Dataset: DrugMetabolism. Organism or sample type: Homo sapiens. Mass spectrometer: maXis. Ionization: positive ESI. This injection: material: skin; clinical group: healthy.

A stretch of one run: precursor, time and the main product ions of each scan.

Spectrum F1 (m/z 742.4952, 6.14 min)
mz:99.0754 ab:71
mz:156.0910 ab:44
mz:157.1058 ab:51
mz:175.1315 ab:58
mz:186.1217 ab:62
mz:206.1367 ab:52
mz:215.1429 ab:78
mz:233.1779 ab:40
mz:244.1655 ab:98
mz:264.1797 ab:43
mz:445.2742 ab:43
mz:447.2869 ab:50
mz:503.3199 ab:40
mz:563.3730 ab:95
mz:621.4116 ab:61
mz:679.4515 ab:62
mz:720.9987 ab:45
mz:739.5632 ab:172
mz:740.0179 ab:60
mz:740.5223 ab:54
mz:740.5734 ab:52
mz:742.4929 ab:999

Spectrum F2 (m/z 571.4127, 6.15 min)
mz:81.0252 ab:520
mz:101.0913 ab:121
mz:115.1070 ab:549
mz:117.0866 ab:227
mz:173.1272 ab:163
mz:173.1516 ab:688
mz:174.1555 ab:90
mz:175.1320 ab:139
mz:185.1335 ab:683
mz:214.1554 ab:999
mz:215.1655 ab:104
mz:231.1925 ab:280
mz:243.1736 ab:416
mz:249.1994 ab:98
mz:272.1944 ab:178
mz:289.2365 ab:119
mz:317.1750 ab:137
mz:330.2378 ab:117
mz:337.1027 ab:305
mz:485.3430 ab:90
mz:567.6403 ab:88
mz:569.4408 ab:458

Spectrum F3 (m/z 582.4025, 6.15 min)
mz:139.1074 ab:15
mz:142.0938 ab:12
mz:167.1088 ab:10
mz:173.1533 ab:24
mz:185.1316 ab:16
mz:197.1916 ab:10
mz:214.1441 ab:19
mz:217.1192 ab:10
mz:261.2357 ab:13
mz:267.1567 ab:16
mz:272.6988 ab:16
mz:337.1012 ab:14
mz:520.8156 ab:12
mz:561.5151 ab:27
mz:566.5144 ab:10
mz:571.4282 ab:10
mz:579.3765 ab:16
mz:579.4365 ab:14
mz:579.6653 ab:10
mz:579.9147 ab:12
mz:580.5058 ab:16
mz:582.4032 ab:999

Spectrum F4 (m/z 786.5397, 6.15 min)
mz:99.0764 ab:50
mz:117.0868 ab:48
mz:175.1317 ab:48
mz:233.1774 ab:67
mz:273.1898 ab:50
mz:337.1065 ab:224
mz:365.1356 ab:140
mz:445.2359 ab:59
mz:471.3062 ab:191
mz:472.3063 ab:63
mz:588.5319 ab:78
mz:782.5844 ab:51
mz:783.0250 ab:42
mz:783.2100 ab:45
mz:783.5382 ab:295
mz:783.6199 ab:76
mz:783.8693 ab:501
mz:784.0548 ab:48
mz:784.2000 ab:274
mz:784.5506 ab:220
mz:784.8707 ab:77
mz:786.5392 ab:999

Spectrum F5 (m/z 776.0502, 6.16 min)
mz:81.0254 ab:543
mz:99.0770 ab:500
mz:101.0906 ab:351
mz:117.0883 ab:502
mz:175.1304 ab:599
mz:186.1244 ab:744
mz:214.1323 ab:390
mz:215.1415 ab:999
mz:233.1741 ab:639
mz:244.1658 ab:867
mz:273.1849 ab:670
mz:302.2086 ab:766
mz:331.2269 ab:478
mz:337.1050 ab:349
mz:438.2930 ab:409
mz:447.2975 ab:675
mz:505.3329 ab:395
mz:563.3765 ab:842
mz:621.4192 ab:365
mz:737.4948 ab:365
mz:772.5201 ab:513
mz:773.5394 ab:420

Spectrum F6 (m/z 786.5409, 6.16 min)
mz:117.0872 ab:54
mz:159.1377 ab:21
mz:175.1304 ab:45
mz:176.7943 ab:20
mz:195.1471 ab:19
mz:299.2625 ab:28
mz:337.1077 ab:32
mz:346.7282 ab:22
mz:365.1373 ab:56
mz:471.3073 ab:41
mz:489.3424 ab:30
mz:521.0186 ab:18
mz:782.5559 ab:24
mz:782.6025 ab:29
mz:783.5432 ab:140
mz:783.6694 ab:19
mz:783.8734 ab:201
mz:784.0537 ab:73
mz:784.2003 ab:140
mz:784.5526 ab:105
mz:784.6155 ab:28
mz:786.5379 ab:999

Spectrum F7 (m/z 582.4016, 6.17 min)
mz:115.1072 ab:16
mz:173.1455 ab:15
mz:213.7897 ab:19
mz:215.1261 ab:18
mz:243.1698 ab:17
mz:259.1888 ab:17
mz:267.1561 ab:20
mz:293.2172 ab:16
mz:308.2355 ab:19
mz:337.1062 ab:30
mz:351.2188 ab:16
mz:514.7870 ab:25
mz:533.5500 ab:16
mz:558.0172 ab:15
mz:561.5121 ab:20
mz:571.9131 ab:19
mz:579.2570 ab:17
mz:579.4326 ab:20
mz:579.5765 ab:19
mz:579.6573 ab:21
mz:580.6522 ab:15
mz:582.4037 ab:999

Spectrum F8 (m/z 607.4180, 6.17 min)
mz:85.0967 ab:47
mz:97.0629 ab:43
mz:121.1084 ab:60
mz:149.0969 ab:53
mz:161.0935 ab:53
mz:192.1338 ab:55
mz:272.1959 ab:52
mz:302.2068 ab:50
mz:337.1113 ab:91
mz:364.0219 ab:53
mz:365.1360 ab:47
mz:366.1387 ab:66
mz:375.2365 ab:48
mz:419.0907 ab:47
mz:421.3390 ab:68
mz:449.3337 ab:45
mz:475.3938 ab:57
mz:590.4909 ab:57
mz:604.4495 ab:86
mz:604.4943 ab:66
mz:605.4821 ab:168
mz:607.4178 ab:999

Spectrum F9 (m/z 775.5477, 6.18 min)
mz:99.0753 ab:398
mz:115.0707 ab:329
mz:117.0870 ab:761
mz:157.1016 ab:428
mz:175.1320 ab:537
mz:186.1221 ab:999
mz:197.1125 ab:234
mz:206.1394 ab:322
mz:215.1443 ab:855
mz:233.1741 ab:365
mz:235.1587 ab:207
mz:244.1656 ab:695
mz:273.1875 ab:843
mz:302.2107 ab:678
mz:302.7106 ab:271
mz:331.2340 ab:225
mz:389.2536 ab:439
mz:447.2930 ab:238
mz:505.3316 ab:280
mz:563.3807 ab:469
mz:621.4214 ab:208
mz:679.4583 ab:208

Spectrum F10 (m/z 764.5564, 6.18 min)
mz:87.0387 ab:120
mz:99.0754 ab:183
mz:101.0903 ab:326
mz:108.0821 ab:404
mz:115.0693 ab:184
mz:117.0867 ab:636
mz:137.1038 ab:270
mz:157.1191 ab:245
mz:166.1250 ab:482
mz:175.1312 ab:999
mz:176.1329 ab:135
mz:195.1468 ab:212
mz:204.1531 ab:427
mz:224.1617 ab:101
mz:233.1739 ab:685
mz:262.1947 ab:358
mz:291.2164 ab:337
mz:320.2386 ab:140
mz:349.2608 ab:138
mz:407.3009 ab:115
mz:425.3099 ab:184
mz:761.5837 ab:256

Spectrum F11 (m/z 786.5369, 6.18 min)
mz:99.0763 ab:14
mz:175.1321 ab:25
mz:186.1217 ab:17
mz:206.1370 ab:14
mz:244.1611 ab:14
mz:302.2091 ab:14
mz:337.1012 ab:12
mz:365.1378 ab:29
mz:471.3238 ab:11
mz:505.3283 ab:12
mz:563.3839 ab:14
mz:679.4642 ab:13
mz:775.5507 ab:11
mz:779.6536 ab:14
mz:783.5368 ab:75
mz:783.6062 ab:31
mz:783.8716 ab:79
mz:784.0558 ab:62
mz:784.2076 ab:65
mz:784.5558 ab:42
mz:784.5843 ab:44
mz:786.5397 ab:999

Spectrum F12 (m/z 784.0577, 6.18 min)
mz:115.0712 ab:330
mz:175.1349 ab:465
mz:186.1184 ab:240
mz:197.1126 ab:212
mz:233.1724 ab:470
mz:244.1645 ab:271
mz:273.1888 ab:343
mz:291.2181 ab:222
mz:311.2223 ab:222
mz:337.1010 ab:249
mz:365.1331 ab:416
mz:380.7483 ab:258
mz:411.3569 ab:222
mz:447.2885 ab:303
mz:563.4321 ab:212
mz:588.5419 ab:249
mz:621.4257 ab:371
mz:622.4261 ab:217
mz:780.5154 ab:253
mz:780.5669 ab:321
mz:781.5866 ab:470
mz:784.0562 ab:999

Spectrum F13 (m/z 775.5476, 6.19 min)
mz:99.0751 ab:293
mz:101.0916 ab:291
mz:117.0873 ab:475
mz:157.1000 ab:327
mz:157.1191 ab:243
mz:175.1282 ab:396
mz:185.1140 ab:190
mz:186.1235 ab:667
mz:215.1437 ab:999
mz:233.1756 ab:377
mz:244.1658 ab:654
mz:273.1864 ab:797
mz:302.2075 ab:383
mz:331.2337 ab:186
mz:389.2525 ab:405
mz:447.2943 ab:420
mz:505.3358 ab:495
mz:563.3764 ab:316
mz:621.4140 ab:262
mz:679.4608 ab:226
mz:737.5054 ab:188
mz:772.5255 ab:239

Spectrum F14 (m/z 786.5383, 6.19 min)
mz:83.0798 ab:9
mz:157.1187 ab:16
mz:184.0739 ab:10
mz:186.1225 ab:19
mz:215.1437 ab:14
mz:273.1849 ab:15
mz:302.2124 ab:15
mz:365.1314 ab:23
mz:418.7954 ab:9
mz:445.2304 ab:9
mz:447.3000 ab:13
mz:505.3378 ab:12
mz:563.3812 ab:10
mz:679.4572 ab:9
mz:737.5031 ab:15
mz:783.5361 ab:61
mz:783.6165 ab:12
mz:783.8780 ab:53
mz:784.0611 ab:36
mz:784.2080 ab:61
mz:784.5481 ab:30
mz:786.5399 ab:999

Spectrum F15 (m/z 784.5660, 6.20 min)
mz:99.0768 ab:487
mz:115.0720 ab:356
mz:157.1038 ab:437
mz:175.1307 ab:986
mz:186.1161 ab:437
mz:233.1745 ab:424
mz:244.1640 ab:530
mz:273.1889 ab:693
mz:275.1849 ab:343
mz:302.2126 ab:362
mz:331.7286 ab:318
mz:365.1338 ab:999
mz:389.2499 ab:468
mz:418.7946 ab:368
mz:447.2917 ab:568
mz:505.3463 ab:562
mz:563.3817 ab:393
mz:564.3881 ab:493
mz:589.5570 ab:343
mz:621.4160 ab:481
mz:679.4697 ab:574
mz:781.5742 ab:836

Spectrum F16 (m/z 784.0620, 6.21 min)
mz:99.0753 ab:234
mz:117.0863 ab:331
mz:157.1196 ab:304
mz:175.1324 ab:406
mz:186.1240 ab:262
mz:215.1429 ab:184
mz:233.1739 ab:257
mz:244.1645 ab:466
mz:302.2046 ab:204
mz:365.1291 ab:184
mz:389.2568 ab:304
mz:447.2956 ab:331
mz:448.2983 ab:174
mz:505.3322 ab:329
mz:563.3731 ab:237
mz:604.5303 ab:164
mz:621.4153 ab:334
mz:679.4611 ab:174
mz:737.4907 ab:197
mz:781.5838 ab:152
mz:782.0942 ab:177
mz:784.0574 ab:999

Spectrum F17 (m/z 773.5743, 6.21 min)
mz:101.0926 ab:413
mz:117.0865 ab:764
mz:157.1030 ab:366
mz:157.1158 ab:363
mz:175.1320 ab:780
mz:185.1149 ab:451
mz:186.1232 ab:977
mz:215.1426 ab:977
mz:233.1734 ab:530
mz:244.1651 ab:999
mz:273.1859 ab:721
mz:302.2065 ab:724
mz:331.2278 ab:415
mz:389.2514 ab:516
mz:447.2945 ab:663
mz:505.3404 ab:633
mz:563.3744 ab:699
mz:621.4174 ab:372
mz:679.4600 ab:617
mz:737.5028 ab:380
mz:771.5155 ab:487
mz:772.0121 ab:507

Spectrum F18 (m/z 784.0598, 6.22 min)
mz:117.0852 ab:244
mz:157.0999 ab:138
mz:175.1307 ab:281
mz:186.1199 ab:209
mz:233.1750 ab:215
mz:244.1634 ab:171
mz:273.1882 ab:206
mz:360.2468 ab:159
mz:365.1378 ab:259
mz:389.2586 ab:134
mz:447.2884 ab:192
mz:505.3310 ab:275
mz:563.3777 ab:161
mz:621.4073 ab:373
mz:622.4229 ab:123
mz:679.4658 ab:152
mz:680.4536 ab:150
mz:737.4987 ab:134
mz:780.1018 ab:125
mz:781.5691 ab:146
mz:781.6124 ab:204
mz:784.0611 ab:999

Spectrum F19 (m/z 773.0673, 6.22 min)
mz:81.0262 ab:299
mz:99.0757 ab:296
mz:101.0921 ab:254
mz:117.0871 ab:604
mz:157.1029 ab:337
mz:175.1295 ab:451
mz:186.1217 ab:999
mz:214.1368 ab:220
mz:215.1441 ab:862
mz:233.1724 ab:386
mz:244.1659 ab:844
mz:273.1866 ab:850
mz:302.2065 ab:429
mz:389.2502 ab:408
mz:447.2930 ab:575
mz:505.3324 ab:413
mz:563.3764 ab:421
mz:621.4202 ab:391
mz:622.4215 ab:231
mz:679.4633 ab:441
mz:737.5048 ab:337
mz:771.5156 ab:769

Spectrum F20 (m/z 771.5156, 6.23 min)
mz:99.0769 ab:419
mz:115.0714 ab:354
mz:117.0864 ab:585
mz:157.0992 ab:304
mz:157.1204 ab:416
mz:175.1302 ab:617
mz:186.1225 ab:976
mz:214.1348 ab:318
mz:215.1439 ab:850
mz:233.1737 ab:537
mz:244.1640 ab:727
mz:273.1869 ab:999
mz:302.2074 ab:318
mz:389.2517 ab:488
mz:447.2943 ab:766
mz:503.3201 ab:296
mz:505.3370 ab:792
mz:563.3726 ab:478
mz:621.4191 ab:560
mz:679.4579 ab:307
mz:737.4952 ab:408
mz:771.5168 ab:961

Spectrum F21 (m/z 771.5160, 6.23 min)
mz:99.0767 ab:237
mz:101.0925 ab:234
mz:115.0712 ab:404
mz:117.0863 ab:448
mz:157.1039 ab:317
mz:157.1181 ab:354
mz:175.1317 ab:593
mz:186.1208 ab:855
mz:215.1446 ab:807
mz:233.1732 ab:429
mz:244.1654 ab:543
mz:273.1864 ab:455
mz:302.2079 ab:309
mz:331.2307 ab:357
mz:389.2502 ab:357
mz:447.2941 ab:629
mz:505.3365 ab:331
mz:563.3819 ab:380
mz:621.4182 ab:334
mz:679.4588 ab:234
mz:737.5018 ab:286
mz:771.5154 ab:999

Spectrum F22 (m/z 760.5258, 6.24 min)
mz:87.0386 ab:383
mz:99.0757 ab:210
mz:101.0912 ab:188
mz:108.0824 ab:820
mz:115.0708 ab:418
mz:117.0875 ab:950
mz:137.1021 ab:259
mz:157.1198 ab:471
mz:166.1243 ab:571
mz:173.1163 ab:129
mz:175.1315 ab:914
mz:195.1460 ab:141
mz:200.1167 ab:132
mz:204.1507 ab:239
mz:215.1609 ab:134
mz:233.1743 ab:999
mz:258.1603 ab:144
mz:262.1940 ab:264
mz:291.2148 ab:300
mz:309.2273 ab:136
mz:349.2629 ab:135
mz:425.3123 ab:212

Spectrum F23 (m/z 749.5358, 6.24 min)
mz:87.0373 ab:529
mz:108.0826 ab:273
mz:115.0709 ab:868
mz:117.0882 ab:737
mz:137.1049 ab:974
mz:166.1243 ab:452
mz:175.1302 ab:874
mz:177.1106 ab:327
mz:195.1486 ab:297
mz:221.1359 ab:262
mz:233.1727 ab:999
mz:309.2287 ab:268
mz:337.1124 ab:523
mz:367.2699 ab:279
mz:451.3564 ab:238
mz:465.3438 ab:273
mz:745.2072 ab:303
mz:745.5186 ab:363
mz:745.8381 ab:689
mz:746.1802 ab:440
mz:746.5679 ab:368
mz:747.5529 ab:244

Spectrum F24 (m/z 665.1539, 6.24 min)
mz:87.0390 ab:195
mz:99.0765 ab:298
mz:101.0928 ab:168
mz:108.0807 ab:714
mz:115.0707 ab:500
mz:117.0879 ab:999
mz:137.1023 ab:400
mz:166.1335 ab:158
mz:175.1339 ab:382
mz:212.1401 ab:140
mz:231.1601 ab:149
mz:233.1740 ab:428
mz:291.2148 ab:205
mz:309.2233 ab:152
mz:337.1096 ab:136
mz:365.1376 ab:174
mz:439.2120 ab:136
mz:495.2553 ab:183
mz:551.3276 ab:158
mz:607.4001 ab:152
mz:662.4562 ab:168
mz:663.4572 ab:565

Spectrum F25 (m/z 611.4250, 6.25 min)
mz:87.0394 ab:37
mz:173.1462 ab:36
mz:203.0913 ab:22
mz:214.1563 ab:33
mz:217.1083 ab:26
mz:217.1599 ab:19
mz:231.1933 ab:30
mz:257.1960 ab:20
mz:309.1946 ab:20
mz:337.1046 ab:28
mz:359.7658 ab:21
mz:399.3306 ab:25
mz:421.3427 ab:27
mz:423.3615 ab:129
mz:424.3603 ab:39
mz:435.3397 ab:23
mz:597.9828 ab:21
mz:608.4406 ab:27
mz:608.5203 ab:54
mz:609.3971 ab:19
mz:609.4651 ab:23
mz:611.4235 ab:999

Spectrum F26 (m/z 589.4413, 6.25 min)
mz:115.0742 ab:131
mz:115.1088 ab:676
mz:117.0857 ab:999
mz:118.0897 ab:215
mz:173.1514 ab:295
mz:175.1321 ab:938
mz:203.0904 ab:102
mz:227.1656 ab:112
mz:233.1692 ab:301
mz:252.1516 ab:154
mz:269.9989 ab:170
mz:291.2160 ab:186
mz:295.2333 ab:147
mz:309.3356 ab:102
mz:310.3152 ab:221
mz:350.2535 ab:112
mz:397.2510 ab:192
mz:432.2861 ab:102
mz:586.0723 ab:163
mz:586.4318 ab:106
mz:586.4681 ab:112
mz:587.3834 ab:163

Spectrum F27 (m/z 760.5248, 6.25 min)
mz:87.0366 ab:175
mz:101.0911 ab:258
mz:108.0816 ab:334
mz:115.0700 ab:242
mz:117.0864 ab:787
mz:137.1042 ab:208
mz:157.1194 ab:315
mz:166.1257 ab:405
mz:175.1309 ab:999
mz:200.1190 ab:205
mz:204.1533 ab:371
mz:229.1398 ab:131
mz:233.1744 ab:695
mz:258.1624 ab:131
mz:262.1956 ab:380
mz:287.1838 ab:198
mz:291.2184 ab:208
mz:320.2386 ab:127
mz:349.2554 ab:152
mz:367.2649 ab:151
mz:425.3123 ab:187
mz:483.3541 ab:111

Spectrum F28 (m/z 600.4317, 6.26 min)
mz:81.0254 ab:533
mz:101.0927 ab:192
mz:115.1069 ab:683
mz:116.0712 ab:97
mz:117.0895 ab:168
mz:149.0610 ab:130
mz:173.1499 ab:999
mz:175.1307 ab:192
mz:185.1324 ab:723
mz:214.1540 ab:982
mz:231.1988 ab:363
mz:233.1726 ab:210
mz:243.1751 ab:354
mz:272.1924 ab:263
mz:272.6973 ab:139
mz:289.2373 ab:217
mz:347.2815 ab:110
mz:365.1365 ab:115
mz:369.2587 ab:95
mz:430.2861 ab:203
mz:597.4957 ab:100
mz:600.4296 ab:131

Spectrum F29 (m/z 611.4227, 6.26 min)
mz:81.0251 ab:16
mz:99.1105 ab:10
mz:115.1085 ab:20
mz:117.0883 ab:21
mz:159.1272 ab:11
mz:173.1515 ab:36
mz:174.1658 ab:10
mz:185.1353 ab:22
mz:214.1548 ab:18
mz:311.2545 ab:10
mz:365.1404 ab:15
mz:366.1485 ab:11
mz:411.2262 ab:14
mz:423.3640 ab:14
mz:425.3836 ab:25
mz:591.5040 ab:11
mz:600.4651 ab:13
mz:608.5340 ab:18
mz:608.9420 ab:28
mz:609.4610 ab:24
mz:609.5117 ab:14
mz:611.4243 ab:999

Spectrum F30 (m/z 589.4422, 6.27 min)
mz:99.0765 ab:140
mz:101.0918 ab:247
mz:115.1119 ab:433
mz:117.0861 ab:999
mz:118.0894 ab:125
mz:145.1211 ab:101
mz:173.1526 ab:586
mz:174.1410 ab:127
mz:174.1778 ab:85
mz:175.1317 ab:313
mz:231.2003 ab:101
mz:233.1743 ab:188
mz:310.2990 ab:72
mz:365.1350 ab:68
mz:413.3737 ab:81
mz:478.3025 ab:74
mz:541.4039 ab:81
mz:558.0056 ab:77
mz:574.4358 ab:79
mz:586.0475 ab:175
mz:587.4355 ab:87
mz:589.4373 ab:131

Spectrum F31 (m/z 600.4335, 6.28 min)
mz:81.0262 ab:557
mz:99.0779 ab:102
mz:101.0916 ab:136
mz:115.1084 ab:619
mz:116.1104 ab:111
mz:117.0867 ab:554
mz:173.1531 ab:999
mz:174.1560 ab:134
mz:175.1318 ab:147
mz:185.1313 ab:742
mz:214.1525 ab:852
mz:231.1932 ab:366
mz:232.1950 ab:165
mz:233.1746 ab:224
mz:243.1749 ab:345
mz:272.1972 ab:216
mz:311.2133 ab:176
mz:365.1376 ab:207
mz:369.2630 ab:111
mz:413.3773 ab:102
mz:429.2835 ab:229
mz:487.3267 ab:157

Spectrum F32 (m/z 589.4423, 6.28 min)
mz:75.0382 ab:53
mz:101.0881 ab:83
mz:115.1073 ab:515
mz:117.0866 ab:999
mz:118.0896 ab:116
mz:146.1091 ab:36
mz:173.1514 ab:414
mz:175.1313 ab:400
mz:231.1925 ab:41
mz:233.1723 ab:82
mz:234.1763 ab:46
mz:291.2195 ab:129
mz:295.1252 ab:36
mz:349.2550 ab:37
mz:350.2723 ab:43
mz:407.2970 ab:54
mz:411.3605 ab:46
mz:586.0519 ab:71
mz:586.7296 ab:48
mz:587.4238 ab:53
mz:587.4912 ab:49
mz:589.4413 ab:49

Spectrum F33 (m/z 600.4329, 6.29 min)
mz:81.0249 ab:373
mz:99.0770 ab:117
mz:115.1077 ab:847
mz:117.0871 ab:357
mz:173.1514 ab:999
mz:174.1545 ab:160
mz:175.1309 ab:278
mz:185.1334 ab:531
mz:214.1533 ab:866
mz:231.1917 ab:297
mz:233.1712 ab:136
mz:243.1761 ab:264
mz:289.2372 ab:89
mz:301.2206 ab:132
mz:347.2692 ab:77
mz:365.1345 ab:147
mz:369.2534 ab:91
mz:395.3642 ab:127
mz:413.3725 ab:74
mz:429.2803 ab:104
mz:487.3213 ab:151
mz:546.3608 ab:96

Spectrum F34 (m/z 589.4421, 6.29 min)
mz:115.0706 ab:79
mz:115.1077 ab:226
mz:116.1117 ab:72
mz:117.0867 ab:999
mz:118.0862 ab:43
mz:133.0802 ab:66
mz:138.0484 ab:48
mz:173.1509 ab:314
mz:174.1440 ab:59
mz:174.1544 ab:76
mz:175.1317 ab:361
mz:209.1098 ab:76
mz:231.1956 ab:46
mz:233.1774 ab:188
mz:291.2163 ab:95
mz:426.1772 ab:42
mz:491.4435 ab:45
mz:548.0173 ab:43
mz:558.0179 ab:40
mz:586.4106 ab:69
mz:587.0486 ab:45
mz:587.4213 ab:74

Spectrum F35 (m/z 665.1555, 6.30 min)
mz:87.0400 ab:127
mz:108.0806 ab:435
mz:115.0711 ab:333
mz:117.0873 ab:710
mz:118.0896 ab:181
mz:137.1007 ab:208
mz:173.1260 ab:127
mz:175.1310 ab:675
mz:195.1446 ab:107
mz:233.1745 ab:343
mz:291.2165 ab:124
mz:325.1935 ab:113
mz:425.3106 ab:116
mz:495.2667 ab:505
mz:496.2667 ab:168
mz:551.3289 ab:425
mz:552.3276 ab:199
mz:607.3903 ab:459
mz:608.3922 ab:198
mz:662.4562 ab:139
mz:663.4540 ab:999
mz:663.5280 ab:170

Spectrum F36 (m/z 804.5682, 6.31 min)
mz:99.0753 ab:253
mz:115.0713 ab:281
mz:117.0859 ab:358
mz:156.0901 ab:335
mz:175.1304 ab:477
mz:185.1106 ab:423
mz:186.1209 ab:999
mz:215.1427 ab:502
mz:233.1727 ab:281
mz:244.1645 ab:630
mz:273.1866 ab:497
mz:291.2159 ab:258
mz:331.2240 ab:482
mz:360.2499 ab:312
mz:389.2511 ab:394
mz:447.2961 ab:355
mz:505.3352 ab:343
mz:563.3638 ab:247
mz:801.0326 ab:230
mz:801.5409 ab:298
mz:802.0497 ab:236
mz:802.5490 ab:426

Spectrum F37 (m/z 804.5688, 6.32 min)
mz:81.0248 ab:329
mz:99.0742 ab:507
mz:101.0921 ab:341
mz:115.0730 ab:404
mz:117.0854 ab:548
mz:157.1174 ab:341
mz:175.1299 ab:655
mz:186.1228 ab:617
mz:215.1446 ab:701
mz:233.1699 ab:379
mz:244.1622 ab:485
mz:273.1861 ab:999
mz:389.2529 ab:611
mz:447.2913 ab:570
mz:505.3313 ab:576
mz:561.3578 ab:310
mz:563.3735 ab:730
mz:621.4230 ab:448
mz:622.4195 ab:366
mz:679.4556 ab:435
mz:737.5129 ab:307
mz:801.5418 ab:485

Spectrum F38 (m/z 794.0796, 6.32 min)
mz:101.0906 ab:214
mz:108.0807 ab:263
mz:115.0723 ab:143
mz:117.0870 ab:700
mz:137.1015 ab:201
mz:145.1194 ab:285
mz:157.1142 ab:175
mz:159.1374 ab:134
mz:166.1270 ab:476
mz:175.1296 ab:999
mz:176.1358 ab:108
mz:195.1475 ab:102
mz:204.1516 ab:254
mz:231.1601 ab:111
mz:233.1743 ab:624
mz:262.1964 ab:168
mz:291.2199 ab:317
mz:367.2731 ab:162
mz:425.3087 ab:251
mz:426.3156 ab:93
mz:483.3590 ab:128
mz:792.5396 ab:115

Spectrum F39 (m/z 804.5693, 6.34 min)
mz:101.0925 ab:413
mz:115.0702 ab:383
mz:117.0889 ab:428
mz:157.1190 ab:554
mz:175.1296 ab:658
mz:186.1216 ab:999
mz:206.1370 ab:566
mz:215.1451 ab:899
mz:233.1758 ab:426
mz:244.1653 ab:768
mz:273.1858 ab:642
mz:302.2065 ab:668
mz:387.2367 ab:430
mz:389.2654 ab:634
mz:445.2796 ab:340
mz:447.2894 ab:755
mz:505.3322 ab:755
mz:561.3638 ab:361
mz:563.3801 ab:696
mz:679.4659 ab:491
mz:737.5037 ab:439
mz:801.0372 ab:363

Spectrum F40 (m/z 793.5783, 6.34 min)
mz:87.0403 ab:161
mz:99.0759 ab:230
mz:101.0918 ab:220
mz:108.0820 ab:536
mz:115.0705 ab:517
mz:117.0866 ab:638
mz:137.1037 ab:526
mz:145.1198 ab:186
mz:157.1206 ab:481
mz:166.1243 ab:498
mz:175.1304 ab:999
mz:195.1451 ab:209
mz:204.1534 ab:504
mz:224.1674 ab:173
mz:233.1732 ab:611
mz:262.1952 ab:674
mz:291.2148 ab:388
mz:291.7149 ab:172
mz:320.2382 ab:237
mz:320.7437 ab:145
mz:349.2592 ab:287
mz:367.2711 ab:153

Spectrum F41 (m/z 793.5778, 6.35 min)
mz:87.0378 ab:130
mz:99.0765 ab:225
mz:101.0915 ab:163
mz:108.0810 ab:433
mz:115.0722 ab:268
mz:117.0876 ab:717
mz:137.1035 ab:685
mz:145.1198 ab:291
mz:157.1212 ab:231
mz:159.1359 ab:185
mz:166.1253 ab:374
mz:175.1311 ab:999
mz:195.1458 ab:117
mz:204.1519 ab:352
mz:233.1723 ab:889
mz:262.1934 ab:549
mz:291.2153 ab:442
mz:291.7201 ab:224
mz:349.2574 ab:160
mz:367.2714 ab:135
mz:425.3121 ab:166
mz:483.3564 ab:175

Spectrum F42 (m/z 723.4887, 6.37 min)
mz:117.0866 ab:22
mz:175.1303 ab:27
mz:327.0778 ab:36
mz:383.1412 ab:36
mz:384.1419 ab:17
mz:439.2018 ab:103
mz:440.2086 ab:21
mz:495.2661 ab:197
mz:496.2676 ab:55
mz:551.3284 ab:280
mz:552.3295 ab:99
mz:553.3375 ab:33
mz:607.3902 ab:361
mz:608.3929 ab:133
mz:609.3964 ab:54
mz:663.4548 ab:999
mz:664.4559 ab:498
mz:665.4597 ab:71
mz:666.4679 ab:18
mz:685.4356 ab:232
mz:686.4376 ab:97
mz:723.4879 ab:18

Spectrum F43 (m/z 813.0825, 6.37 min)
mz:99.0765 ab:167
mz:101.0932 ab:150
mz:117.0874 ab:389
mz:145.1172 ab:184
mz:175.1349 ab:186
mz:186.1200 ab:250
mz:206.1390 ab:250
mz:273.1928 ab:157
mz:289.2261 ab:150
mz:331.2233 ab:176
mz:389.2487 ab:205
mz:447.2978 ab:250
mz:505.3404 ab:293
mz:506.3368 ab:186
mz:563.3787 ab:365
mz:621.4117 ab:274
mz:679.4669 ab:393
mz:737.4908 ab:315
mz:805.0544 ab:176
mz:809.5786 ab:231
mz:811.5603 ab:212
mz:813.0835 ab:999

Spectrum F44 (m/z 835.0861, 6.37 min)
mz:117.0878 ab:290
mz:159.1347 ab:196
mz:173.0757 ab:999
mz:174.0820 ab:298
mz:186.1234 ab:383
mz:197.1111 ab:221
mz:206.1389 ab:207
mz:215.1428 ab:272
mz:244.1637 ab:556
mz:273.1863 ab:443
mz:302.2068 ab:349
mz:331.2295 ab:343
mz:369.7676 ab:193
mz:389.2583 ab:224
mz:418.2900 ab:210
mz:447.2978 ab:372
mz:505.3242 ab:190
mz:563.3840 ab:236
mz:621.4107 ab:247
mz:622.4101 ab:193
mz:679.4703 ab:307
mz:805.0771 ab:304

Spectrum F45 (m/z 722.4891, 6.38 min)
mz:117.0867 ab:39
mz:157.1271 ab:12
mz:175.1291 ab:22
mz:233.1757 ab:25
mz:327.0766 ab:16
mz:383.1390 ab:28
mz:439.2052 ab:41
mz:495.2670 ab:157
mz:496.2728 ab:43
mz:497.2743 ab:12
mz:551.3309 ab:183
mz:552.3291 ab:67
mz:553.3387 ab:16
mz:607.3907 ab:353
mz:608.3951 ab:118
mz:609.3979 ab:22
mz:663.4539 ab:999
mz:664.4564 ab:536
mz:665.4606 ab:107
mz:666.4652 ab:18
mz:685.4354 ab:137
mz:686.4383 ab:48

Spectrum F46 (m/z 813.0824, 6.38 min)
mz:101.0921 ab:131
mz:117.0908 ab:165
mz:157.1023 ab:148
mz:157.1205 ab:202
mz:175.1327 ab:141
mz:186.1221 ab:328
mz:215.1443 ab:240
mz:233.1743 ab:216
mz:244.1633 ab:266
mz:273.1823 ab:152
mz:302.2054 ab:229
mz:389.2524 ab:186
mz:505.3343 ab:317
mz:505.3777 ab:127
mz:563.3732 ab:219
mz:621.4237 ab:156
mz:652.5891 ab:126
mz:679.4135 ab:120
mz:679.4590 ab:304
mz:738.4965 ab:141
mz:795.5569 ab:127
mz:813.0840 ab:999

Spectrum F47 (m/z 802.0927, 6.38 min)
mz:99.0753 ab:365
mz:101.0919 ab:250
mz:117.0870 ab:444
mz:157.1018 ab:315
mz:157.1191 ab:290
mz:175.1307 ab:510
mz:186.1220 ab:704
mz:215.1427 ab:574
mz:233.1741 ab:341
mz:244.1646 ab:593
mz:273.1870 ab:730
mz:302.2088 ab:439
mz:331.2309 ab:318
mz:389.2558 ab:370
mz:447.2952 ab:566
mz:505.3385 ab:377
mz:563.3738 ab:381
mz:621.4177 ab:450
mz:679.4620 ab:431
mz:737.5019 ab:366
mz:795.5418 ab:212
mz:800.5361 ab:999

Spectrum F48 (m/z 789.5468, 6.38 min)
mz:87.0380 ab:271
mz:99.0755 ab:414
mz:101.0897 ab:321
mz:108.0808 ab:639
mz:115.0709 ab:382
mz:117.0876 ab:999
mz:124.0842 ab:128
mz:137.1028 ab:506
mz:157.1199 ab:360
mz:159.1366 ab:165
mz:166.1255 ab:486
mz:175.1308 ab:992
mz:204.1534 ab:568
mz:233.1737 ab:947
mz:262.1934 ab:420
mz:291.2160 ab:367
mz:349.2575 ab:232
mz:425.3116 ab:117
mz:483.3520 ab:133
mz:663.4464 ab:140
mz:664.4597 ab:132
mz:786.5393 ab:119

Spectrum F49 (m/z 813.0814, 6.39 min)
mz:99.0762 ab:241
mz:117.0874 ab:156
mz:175.1311 ab:301
mz:186.1206 ab:189
mz:215.1419 ab:180
mz:233.1717 ab:148
mz:273.1848 ab:166
mz:302.2063 ab:189
mz:389.2554 ab:211
mz:418.2906 ab:173
mz:447.2943 ab:277
mz:505.3356 ab:429
mz:563.3723 ab:159
mz:564.3917 ab:142
mz:652.5848 ab:195
mz:679.4359 ab:142
mz:737.5047 ab:321
mz:795.5425 ab:185
mz:809.0341 ab:173
mz:810.7609 ab:136
mz:811.5436 ab:166
mz:813.0772 ab:999

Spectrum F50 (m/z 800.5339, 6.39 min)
mz:99.0757 ab:244
mz:101.0922 ab:260
mz:115.0717 ab:263
mz:117.0857 ab:542
mz:157.1193 ab:322
mz:175.1311 ab:377
mz:186.1224 ab:569
mz:215.1432 ab:562
mz:233.1753 ab:183
mz:244.1632 ab:555
mz:273.1864 ab:756
mz:302.2072 ab:300
mz:331.2298 ab:241
mz:389.2523 ab:404
mz:447.2942 ab:321
mz:505.3353 ab:274
mz:563.3785 ab:387
mz:621.4148 ab:542
mz:679.4716 ab:317
mz:737.5038 ab:247
mz:795.5416 ab:240
mz:800.5377 ab:999

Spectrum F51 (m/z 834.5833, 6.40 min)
mz:99.0736 ab:196
mz:117.0859 ab:471
mz:157.1203 ab:285
mz:173.0775 ab:999
mz:175.1317 ab:306
mz:185.1307 ab:210
mz:215.1426 ab:221
mz:233.1735 ab:306
mz:235.1562 ab:165
mz:244.1642 ab:450
mz:273.1872 ab:375
mz:302.7133 ab:189
mz:331.2413 ab:198
mz:360.2455 ab:252
mz:389.2508 ab:198
mz:447.2915 ab:434
mz:563.3809 ab:181
mz:621.4202 ab:483
mz:679.4545 ab:283
mz:737.5037 ab:165
mz:793.5342 ab:172
mz:832.5850 ab:170

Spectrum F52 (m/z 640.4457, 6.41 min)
mz:81.0244 ab:32
mz:87.0391 ab:17
mz:97.0577 ab:17
mz:149.0552 ab:19
mz:176.9951 ab:17
mz:257.1852 ab:25
mz:272.1972 ab:48
mz:325.1704 ab:25
mz:325.1989 ab:43
mz:337.1089 ab:105
mz:406.0865 ab:18
mz:437.3503 ab:25
mz:563.4252 ab:20
mz:602.5078 ab:19
mz:636.9573 ab:24
mz:637.2895 ab:18
mz:637.4627 ab:20
mz:637.5522 ab:46
mz:637.9719 ab:67
mz:638.4758 ab:57
mz:638.5408 ab:20
mz:640.4429 ab:999

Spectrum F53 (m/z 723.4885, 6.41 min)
mz:87.0402 ab:15
mz:108.0845 ab:23
mz:117.0895 ab:26
mz:327.0767 ab:25
mz:383.1416 ab:57
mz:384.1408 ab:24
mz:439.2027 ab:121
mz:440.2073 ab:35
mz:495.2654 ab:256
mz:496.2735 ab:69
mz:551.3284 ab:321
mz:552.3333 ab:121
mz:553.3345 ab:19
mz:607.3934 ab:471
mz:608.3971 ab:158
mz:609.3984 ab:59
mz:663.4534 ab:999
mz:664.4561 ab:492
mz:665.4597 ab:101
mz:685.4354 ab:277
mz:686.4362 ab:71
mz:687.4421 ab:21

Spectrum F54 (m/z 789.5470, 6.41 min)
mz:99.0761 ab:263
mz:101.0916 ab:197
mz:108.0811 ab:451
mz:115.0714 ab:311
mz:117.0858 ab:544
mz:137.1034 ab:318
mz:157.1206 ab:399
mz:166.1253 ab:258
mz:175.1306 ab:724
mz:195.1467 ab:221
mz:200.1196 ab:125
mz:204.1507 ab:377
mz:229.1435 ab:120
mz:231.1572 ab:161
mz:233.1733 ab:999
mz:262.1963 ab:498
mz:291.2157 ab:581
mz:320.2368 ab:172
mz:349.2619 ab:191
mz:407.2963 ab:138
mz:483.3513 ab:146
mz:541.3938 ab:138

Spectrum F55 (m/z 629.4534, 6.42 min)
mz:81.0235 ab:325
mz:108.0832 ab:158
mz:115.1076 ab:660
mz:117.0849 ab:401
mz:173.1516 ab:999
mz:174.1518 ab:164
mz:175.1253 ab:167
mz:185.1331 ab:753
mz:214.1559 ab:959
mz:231.1915 ab:295
mz:233.1770 ab:169
mz:243.1735 ab:512
mz:272.1929 ab:305
mz:272.7028 ab:152
mz:289.2430 ab:141
mz:301.2175 ab:190
mz:347.2815 ab:237
mz:369.2589 ab:166
mz:411.3643 ab:113
mz:485.3465 ab:224
mz:503.3600 ab:120
mz:627.4791 ab:416

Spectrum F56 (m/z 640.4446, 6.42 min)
mz:101.0907 ab:12
mz:185.1326 ab:19
mz:214.1554 ab:25
mz:217.1092 ab:18
mz:217.1321 ab:17
mz:229.1086 ab:11
mz:231.1850 ab:12
mz:311.2699 ab:12
mz:323.1473 ab:14
mz:325.1949 ab:47
mz:326.2020 ab:14
mz:337.1055 ab:46
mz:359.2624 ab:13
mz:359.7589 ab:11
mz:387.2120 ab:12
mz:411.3582 ab:18
mz:637.4586 ab:13
mz:637.5438 ab:19
mz:637.9647 ab:35
mz:638.4617 ab:35
mz:638.5359 ab:19
mz:640.4457 ab:999

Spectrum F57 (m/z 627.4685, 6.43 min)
mz:81.0236 ab:203
mz:101.0921 ab:97
mz:115.1077 ab:380
mz:117.0873 ab:392
mz:173.1508 ab:506
mz:185.1332 ab:291
mz:214.1525 ab:732
mz:231.1981 ab:153
mz:233.1760 ab:99
mz:243.1791 ab:345
mz:272.1955 ab:133
mz:272.7020 ab:120
mz:311.2190 ab:79
mz:427.2978 ab:81
mz:429.2822 ab:121
mz:485.3437 ab:79
mz:624.0338 ab:999
mz:625.0421 ab:146
mz:625.4194 ab:97
mz:625.4508 ab:93
mz:625.9166 ab:87
mz:627.4727 ab:82

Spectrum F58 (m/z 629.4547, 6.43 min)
mz:81.0259 ab:307
mz:99.0760 ab:65
mz:101.0925 ab:109
mz:108.0812 ab:61
mz:115.1075 ab:480
mz:117.0855 ab:199
mz:157.1204 ab:64
mz:173.1518 ab:999
mz:175.1320 ab:99
mz:185.1322 ab:576
mz:214.1547 ab:779
mz:231.1983 ab:217
mz:233.1735 ab:118
mz:243.1767 ab:301
mz:272.1942 ab:171
mz:291.2146 ab:84
mz:301.7199 ab:63
mz:311.2173 ab:133
mz:371.2407 ab:75
mz:388.2786 ab:55
mz:626.5036 ab:62
mz:627.4794 ab:135

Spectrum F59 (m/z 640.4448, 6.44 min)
mz:81.0251 ab:20
mz:115.0719 ab:10
mz:115.1072 ab:23
mz:173.1521 ab:10
mz:201.1220 ab:9
mz:214.1532 ab:14
mz:243.1787 ab:28
mz:272.1982 ab:14
mz:325.2072 ab:24
mz:329.2295 ab:12
mz:330.2410 ab:9
mz:331.2375 ab:10
mz:337.1044 ab:22
mz:411.3581 ab:10
mz:441.3351 ab:10
mz:604.1973 ab:10
mz:621.5331 ab:9
mz:637.5445 ab:18
mz:637.9610 ab:32
mz:638.4684 ab:53
mz:638.5364 ab:15
mz:640.4445 ab:999

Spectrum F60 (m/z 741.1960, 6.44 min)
mz:137.1047 ab:151
mz:167.0486 ab:109
mz:225.0421 ab:135
mz:239.0964 ab:523
mz:240.0938 ab:133
mz:299.0613 ab:999
mz:300.0628 ab:282
mz:301.0562 ab:111
mz:302.0600 ab:130
mz:344.9813 ab:147
mz:355.0706 ab:331
mz:356.0669 ab:187
mz:359.0275 ab:502
mz:415.0345 ab:251
mz:429.0865 ab:417
mz:430.1007 ab:116
mz:503.1039 ab:341
mz:504.1112 ab:218
mz:505.1023 ab:147
mz:562.5177 ab:135
mz:737.5477 ab:125
mz:739.6086 ab:116

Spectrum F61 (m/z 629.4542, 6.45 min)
mz:81.0245 ab:436
mz:99.0784 ab:84
mz:115.1068 ab:468
mz:117.0864 ab:303
mz:118.0875 ab:69
mz:173.1514 ab:999
mz:174.1617 ab:81
mz:175.1310 ab:102
mz:185.1321 ab:458
mz:186.1231 ab:60
mz:214.1553 ab:679
mz:231.1968 ab:155
mz:233.1738 ab:169
mz:243.1754 ab:365
mz:272.1981 ab:154
mz:289.2347 ab:163
mz:291.2178 ab:63
mz:301.2170 ab:92
mz:359.2530 ab:66
mz:427.3022 ab:68
mz:429.2849 ab:105
mz:627.4725 ab:218

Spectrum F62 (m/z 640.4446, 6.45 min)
mz:115.1062 ab:34
mz:173.1509 ab:52
mz:197.1275 ab:12
mz:214.1549 ab:23
mz:216.1510 ab:12
mz:217.1074 ab:17
mz:243.1706 ab:15
mz:301.2147 ab:13
mz:311.3027 ab:13
mz:325.1997 ab:25
mz:337.1017 ab:24
mz:363.1328 ab:12
mz:417.3073 ab:11
mz:624.5449 ab:14
mz:629.5282 ab:12
mz:637.3529 ab:15
mz:637.5400 ab:14
mz:637.9686 ab:26
mz:638.3400 ab:12
mz:638.4703 ab:35
mz:638.5178 ab:12
mz:640.4446 ab:999

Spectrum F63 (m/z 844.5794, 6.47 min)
mz:117.0866 ab:60
mz:157.0968 ab:26
mz:173.1514 ab:35
mz:186.1221 ab:51
mz:244.1720 ab:37
mz:281.1677 ab:31
mz:302.7104 ab:30
mz:361.7535 ab:29
mz:394.3405 ab:28
mz:476.8476 ab:26
mz:505.3323 ab:32
mz:573.4014 ab:24
mz:679.4580 ab:49
mz:737.5009 ab:52
mz:823.9329 ab:29
mz:841.5759 ab:68
mz:841.7119 ab:27
mz:842.1047 ab:45
mz:842.2488 ab:92
mz:842.5958 ab:136
mz:842.9639 ab:30
mz:844.5794 ab:999
